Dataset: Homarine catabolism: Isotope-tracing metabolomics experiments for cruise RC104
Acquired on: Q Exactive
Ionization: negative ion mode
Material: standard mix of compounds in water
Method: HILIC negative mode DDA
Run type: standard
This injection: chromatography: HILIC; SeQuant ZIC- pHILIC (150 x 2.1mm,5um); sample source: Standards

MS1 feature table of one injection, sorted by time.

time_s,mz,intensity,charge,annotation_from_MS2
458,132.056,1.3e5,-,
459,106.040,9.0e5,-,
459,107.035,1.9e5,-,
459,109.040,1.7e5,-,
459,91.029,1.2e5,-,
462,146.045,1.0e6,1,
466,61.017,1.3e5,-,
472,61.987,1.3e6,-,
472,74.993,3.2e5,-,
475,166.053,5.9e5,-,
475,89.023,3.5e5,1,
476,83.024,2.7e5,-,
479,78.918,1.1e6,-,
479,106.040,1.0e6,1,
479,142.916,2.7e5,-,
479,107.035,2.7e5,-,
479,132.056,1.6e5,-,
479,145.051,9.2e4,-,
480,80.916,1.3e6,-,
480,140.918,2.7e5,-,
480,96.976,1.3e5,-,
482,267.073,1.5e6,1,
482,74.993,3.9e5,-,
482,90.970,2.3e5,-,
483,135.030,2.0e5,1,C5H3N4O-
483,61.017,1.9e5,-,
484,106.040,8.3e5,-,
484,132.056,1.2e5,-,
484,61.017,1.1e5,-,
486,61.987,1.4e6,-,
486,212.094,1.2e5,-,
487,109.040,1.7e5,-,
487,107.035,1.4e5,-,
488,61.995,1.9e6,1,
490,61.987,1.5e6,-,
490,212.055,1.0e5,1,
492,137.035,2.9e6,1,
492,93.045,1.3e6,1,
495,214.080,1.3e5,-,
495,61.001,1.1e5,-,
502,74.993,6.0e5,-,
504,61.987,1.6e6,-,
506,61.017,1.0e5,-,
507,96.976,1.3e5,-,
511,107.035,1.8e5,-,
513,102.055,2.5e5,1,C4H8NO2-
513,61.001,9.4e4,-,
514,95.979,1.8e5,-,
517,289.093,1.2e5,1,C12H17O8-
517,61.017,1.0e5,-,
518,102.055,3.2e5,-,C4H8NO2-
519,116.047,1.9e5,-,
519,61.017,1.1e5,-,
520,233.103,2.6e5,1,C10H17O6-
520,214.081,1.2e5,-,
522,116.071,6.6e5,1,
522,146.081,3.5e5,1,
527,61.017,1.7e5,-,
534,61.017,1.6e5,-,
535,81.045,2.0e5,1,
537,98.966,1.1e5,-,
537,132.867,1.0e5,-,
538,106.040,7.1e5,1,
538,96.969,2.7e5,-,
538,107.035,1.4e5,-,
538,132.056,1.0e5,-,
540,61.987,1.7e6,-,
540,71.013,2.0e5,-,
541,214.081,1.2e5,-,
545,114.547,9.7e4,-,
546,128.071,5.2e5,1,
546,230.103,1.1e5,1,C10H16NO5-
550,61.987,1.5e6,-,
550,214.081,1.3e5,-,
551,132.983,2.0e5,-,
551,61.001,1.1e5,-,
556,180.066,8.5e5,1,Tyrosine; C9H11NO3 [M-H]-
557,61.001,1.1e5,-,
559,61.987,2.1e6,-,
559,109.040,1.4e5,-,
568,61.987,1.5e6,-,
568,114.055,3.8e5,1,
568,107.035,1.5e5,-,
568,132.056,1.2e5,-,
568,61.017,1.1e5,-,
568,91.029,9.8e4,-,
569,187.108,1.3e6,1,
569,164.038,5.2e5,1,Methionine sulfoxide; C5H11NO3S [M-H]-
569,61.001,1.0e5,-,
572,216.124,1.4e5,1,C10H18NO4-
573,109.039,4.3e5,-,
573,214.081,1.3e5,-,
574,219.087,8.1e5,1,C9H15O6-
577,61.987,1.6e6,-,
582,61.000,1.1e5,-,
583,61.017,1.4e5,-,
583,214.081,1.2e5,-,
587,61.001,1.0e5,-,
590,61.987,1.5e6,-,
590,214.081,1.5e5,-,
590,61.017,1.1e5,-,
590,61.000,1.1e5,-,
597,383.114,7.3e5,1,S-adenosylhomocysteine; C14H20N6O5S [M-H]-
600,62.996,1.8e6,-,
600,85.028,6.3e5,1,
600,203.056,3.8e5,1,C8H11O6-
600,73.028,1.6e5,-,
600,61.001,1.3e5,-,
602,103.039,5.7e6,1,C4H7O3-
602,117.018,2.0e6,1,
604,61.987,1.8e6,-,
604,61.001,1.3e5,-,
604,116.070,1.2e5,-,
604,61.017,1.2e5,-,
604,189.076,9.8e4,1,C8H13O5-
605,160.061,1.6e6,1,
605,107.035,2.5e5,-,
605,142.050,1.9e5,1,
605,132.056,1.7e5,-,
605,145.051,1.1e5,-,
605,105.045,9.5e4,-,
606,214.081,1.3e5,-,
606,200.041,1.1e5,-,
609,106.040,1.1e6,1,
609,83.024,3.7e5,-,
609,92.024,9.8e4,-,
609,82.029,9.6e4,-,
612,61.017,1.0e5,-,
615,214.081,1.2e5,-,
616,61.001,1.1e5,-,
617,157.036,2.9e5,1,
619,145.051,1.1e5,-,C7H5N4-
619,97.003,9.2e4,-,
621,61.987,1.5e6,-,
621,61.017,9.6e4,-,
625,214.081,1.2e5,-,
631,61.987,1.5e6,-,
633,250.093,1.1e5,-,
635,89.023,1.5e5,-,
636,115.002,1.4e5,-,
639,61.987,1.6e6,-,
639,61.001,1.0e5,-,
639,218.066,9.1e4,-,C8H12NO6-
640,118.050,7.4e5,1,C4H8NO3-
640,117.018,2.7e5,-,
641,61.017,1.1e5,-,
643,187.060,3.2e5,1,C8H11O5-
646,288.120,8.6e5,1,
646,214.081,1.2e5,-,
648,143.555,1.4e5,-,
648,61.001,1.1e5,-,
649,61.017,1.5e5,-,
658,173.045,7.7e5,1,C7H9O5-
658,93.033,1.6e5,-,
668,130.050,3.4e5,-,4-hydroxyproline; C5H9NO3 [M-H]-
668,61.001,9.3e4,-,
670,61.017,9.9e4,-,
675,131.045,1.5e5,-,
676,145.061,3.6e5,1,C5H9N2O3-
680,94.989,6.6e5,-,
682,61.987,1.6e6,-,
682,171.006,2.8e5,-,C3H8O6P-
684,88.039,3.9e5,-,
684,318.096,3.0e5,1,
684,96.976,1.4e5,-,
685,131.045,1.6e5,-,
686,130.061,1.3e5,-,
686,134.959,1.0e5,1,
690,120.056,1.0e5,-,
691,107.035,4.5e5,1,
691,83.024,4.3e5,-,
691,109.039,3.9e5,-,
691,91.029,2.6e5,-,
691,212.094,2.0e5,-,
691,145.051,1.5e5,-,
691,92.024,1.3e5,-,
691,82.029,1.3e5,-,
691,82.040,1.3e5,-,
691,65.013,1.1e5,-,
691,68.013,1.0e5,-,
691,131.035,9.1e4,-,
693,61.995,2.8e6,-,
693,62.996,2.5e6,-,
693,213.074,4.3e5,-,
693,214.081,2.5e5,1,
693,61.017,2.0e5,-,
693,76.969,1.8e5,-,
693,141.000,1.2e5,-,
693,75.007,1.1e5,-,
693,61.987,2.4e6,-,
693,106.040,1.5e6,-,
693,132.056,2.7e5,1,
693,214.081,1.9e5,1,
693,136.051,1.1e5,-,
693,105.045,1.1e5,-,
693,148.051,1.0e5,-,
695,61.001,1.8e5,-,
695,353.059,1.8e5,1,
696,212.055,1.5e5,-,
697,61.001,1.6e5,-,
